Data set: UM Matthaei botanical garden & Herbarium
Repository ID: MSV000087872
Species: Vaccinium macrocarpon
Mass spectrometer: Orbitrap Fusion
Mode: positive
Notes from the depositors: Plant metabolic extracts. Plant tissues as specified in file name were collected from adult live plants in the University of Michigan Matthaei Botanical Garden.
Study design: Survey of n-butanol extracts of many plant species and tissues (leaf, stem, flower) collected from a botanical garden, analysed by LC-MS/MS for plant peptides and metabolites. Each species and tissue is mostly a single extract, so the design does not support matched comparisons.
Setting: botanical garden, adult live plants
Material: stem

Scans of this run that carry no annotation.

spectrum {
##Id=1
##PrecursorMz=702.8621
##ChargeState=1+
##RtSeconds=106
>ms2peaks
226.951 | 100
362.926 | 20
158.964 | 15
90.977 | 8
294.938 | 6
430.913 | 5
}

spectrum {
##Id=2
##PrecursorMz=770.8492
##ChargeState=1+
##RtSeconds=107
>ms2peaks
226.951 | 100
362.926 | 24
158.964 | 13
430.913 | 12
294.938 | 7
90.977 | 6
}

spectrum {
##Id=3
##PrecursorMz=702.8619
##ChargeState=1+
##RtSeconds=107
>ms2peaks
226.951 | 100
362.926 | 21
158.964 | 15
90.977 | 6
430.911 | 5
294.936 | 5
394.930 | 2
540.364 | 2
687.499 | 2
}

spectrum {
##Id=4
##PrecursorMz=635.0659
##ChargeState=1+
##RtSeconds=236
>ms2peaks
635.066 | 100
153.018 | 42
335.351 | 10
335.386 | 10
453.042 | 7
593.373 | 5
319.042 | 5
408.502 | 5
95.969 | 5
509.701 | 5
}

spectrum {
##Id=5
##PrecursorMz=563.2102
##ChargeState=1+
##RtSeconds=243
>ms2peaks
563.206 | 100
219.101 | 17
217.086 | 13
368.111 | 9
401.162 | 9
231.102 | 9
183.065 | 5
379.416 | 4
163.986 | 3
406.077 | 3
}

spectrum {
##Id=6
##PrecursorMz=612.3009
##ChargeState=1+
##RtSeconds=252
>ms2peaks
249.112 | 100
335.368 | 11
335.335 | 10
438.452 | 7
235.071 | 6
267.123 | 6
263.001 | 5
}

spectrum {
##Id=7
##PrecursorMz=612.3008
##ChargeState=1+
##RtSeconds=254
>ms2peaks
249.112 | 100
335.355 | 13
233.117 | 13
416.150 | 7
95.912 | 6
82.939 | 5
69.003 | 5
}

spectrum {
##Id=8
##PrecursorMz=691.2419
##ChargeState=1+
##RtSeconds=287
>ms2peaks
691.241 | 100
337.109 | 21
539.172 | 12
335.376 | 6
377.123 | 3
335.341 | 3
501.158 | 3
541.576 | 2
176.899 | 2
57.041 | 1
}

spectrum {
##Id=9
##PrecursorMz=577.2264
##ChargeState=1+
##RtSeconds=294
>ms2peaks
577.226 | 100
287.056 | 27
335.349 | 12
335.308 | 11
123.044 | 6
356.698 | 5
325.105 | 5
466.369 | 4
336.113 | 4
81.084 | 4
}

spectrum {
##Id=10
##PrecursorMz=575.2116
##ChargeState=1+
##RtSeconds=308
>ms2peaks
575.209 | 100
365.120 | 87
325.104 | 8
287.055 | 6
380.143 | 6
82.928 | 4
187.238 | 3
554.509 | 3
185.904 | 3
259.061 | 3
}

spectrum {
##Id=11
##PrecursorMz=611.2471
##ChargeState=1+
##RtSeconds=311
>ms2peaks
611.247 | 100
335.406 | 13
356.070 | 9
522.937 | 8
311.047 | 8
373.786 | 7
185.039 | 6
}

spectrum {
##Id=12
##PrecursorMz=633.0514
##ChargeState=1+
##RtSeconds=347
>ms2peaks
153.018 | 100
481.039 | 56
417.024 | 36
633.048 | 12
507.021 | 8
453.049 | 7
587.044 | 6
451.027 | 6
167.034 | 6
96.083 | 4
}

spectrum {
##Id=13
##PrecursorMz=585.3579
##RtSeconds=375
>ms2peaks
585.358 | 100
363.060 | 19
219.018 | 11
245.033 | 9
158.997 | 5
185.012 | 4
345.051 | 3
467.258 | 3
381.071 | 2
243.018 | 2
}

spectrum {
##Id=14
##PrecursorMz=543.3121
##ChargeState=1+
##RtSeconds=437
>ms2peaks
347.180 | 100
433.253 | 31
395.200 | 17
495.289 | 7
365.189 | 3
217.080 | 3
481.278 | 3
}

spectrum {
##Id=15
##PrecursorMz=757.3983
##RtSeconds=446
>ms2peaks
184.073 | 100
757.397 | 76
185.077 | 12
579.348 | 5
}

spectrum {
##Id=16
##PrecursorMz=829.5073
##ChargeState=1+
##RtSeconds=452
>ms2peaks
783.465 | 100
743.433 | 80
519.292 | 78
703.402 | 65
829.504 | 60
811.493 | 17
701.425 | 13
551.281 | 12
184.073 | 11
741.455 | 11
}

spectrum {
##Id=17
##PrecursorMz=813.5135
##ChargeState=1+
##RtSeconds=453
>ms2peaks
813.511 | 100
519.292 | 30
184.074 | 15
535.288 | 13
266.072 | 5
350.282 | 5
239.912 | 5
532.533 | 5
276.862 | 5
746.226 | 5
}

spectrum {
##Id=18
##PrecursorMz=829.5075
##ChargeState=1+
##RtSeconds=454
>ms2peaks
783.463 | 100
743.434 | 72
519.292 | 61
703.401 | 55
829.503 | 55
811.492 | 23
551.280 | 16
741.456 | 12
184.073 | 12
633.365 | 9
}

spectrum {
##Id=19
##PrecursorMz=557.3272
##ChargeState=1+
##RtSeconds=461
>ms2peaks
347.180 | 100
433.253 | 29
409.217 | 24
261.107 | 17
495.292 | 9
509.304 | 5
379.206 | 5
465.277 | 2
}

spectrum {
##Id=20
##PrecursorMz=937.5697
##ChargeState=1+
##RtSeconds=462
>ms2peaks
627.245 | 100
492.214 | 79
659.271 | 56
599.250 | 40
404.200 | 32
523.234 | 26
432.192 | 16
609.237 | 12
460.185 | 7
253.134 | 6
}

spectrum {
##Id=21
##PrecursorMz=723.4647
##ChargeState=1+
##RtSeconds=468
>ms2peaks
723.464 | 100
369.224 | 40
555.350 | 24
563.354 | 24
377.230 | 12
395.240 | 12
209.114 | 7
191.104 | 5
183.099 | 4
279.119 | 2
}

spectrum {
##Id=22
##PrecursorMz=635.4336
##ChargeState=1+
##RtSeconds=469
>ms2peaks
177.088 | 100
223.130 | 71
207.099 | 37
253.140 | 32
179.104 | 32
193.120 | 29
239.125 | 24
163.073 | 21
209.114 | 13
131.106 | 6
}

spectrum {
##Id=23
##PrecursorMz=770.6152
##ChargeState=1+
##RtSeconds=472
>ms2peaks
262.253 | 100
184.073 | 30
572.540 | 28
590.552 | 13
280.263 | 10
250.253 | 8
233.226 | 5
560.541 | 5
328.320 | 5
245.226 | 5
}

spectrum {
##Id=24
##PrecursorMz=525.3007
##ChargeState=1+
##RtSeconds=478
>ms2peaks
525.300 | 100
184.073 | 36
407.199 | 25
347.179 | 24
493.275 | 17
185.077 | 8
454.812 | 5
342.800 | 5
339.422 | 5
518.319 | 5
}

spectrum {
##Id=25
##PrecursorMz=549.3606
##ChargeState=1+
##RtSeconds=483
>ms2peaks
177.088 | 100
207.099 | 88
253.141 | 67
223.130 | 44
163.073 | 35
239.125 | 27
209.114 | 13
283.151 | 12
269.136 | 12
179.104 | 12
}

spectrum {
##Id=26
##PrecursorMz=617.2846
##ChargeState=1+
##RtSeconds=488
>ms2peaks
177.088 | 100
223.130 | 85
193.120 | 77
617.284 | 41
207.099 | 25
253.140 | 21
269.172 | 10
59.050 | 7
131.106 | 7
277.118 | 6
}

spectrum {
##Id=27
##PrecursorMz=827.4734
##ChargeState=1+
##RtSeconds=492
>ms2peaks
827.477 | 100
499.266 | 66
665.421 | 12
419.313 | 5
647.411 | 3
747.730 | 2
}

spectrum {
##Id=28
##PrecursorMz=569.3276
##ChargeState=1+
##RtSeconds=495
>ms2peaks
423.232 | 100
569.326 | 90
509.306 | 25
177.088 | 17
193.120 | 11
337.234 | 7
541.329 | 2
}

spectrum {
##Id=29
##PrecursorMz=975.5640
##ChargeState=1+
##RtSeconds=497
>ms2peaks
975.563 | 100
681.345 | 13
697.340 | 13
813.513 | 3
519.290 | 2
177.088 | 1
746.394 | 1
665.259 | 1
905.323 | 1
647.350 | 1
}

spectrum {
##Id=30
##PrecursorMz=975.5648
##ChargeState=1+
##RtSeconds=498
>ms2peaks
975.563 | 100
681.347 | 13
697.340 | 11
813.505 | 3
535.290 | 1
747.376 | 1
347.093 | 1
519.293 | 1
405.135 | 1
947.311 | 1
}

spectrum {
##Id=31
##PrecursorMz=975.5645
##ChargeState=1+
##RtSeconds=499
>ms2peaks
975.563 | 100
681.345 | 13
697.342 | 12
813.509 | 2
535.289 | 2
347.094 | 1
519.296 | 1
405.137 | 1
94.985 | 1
335.258 | 1
}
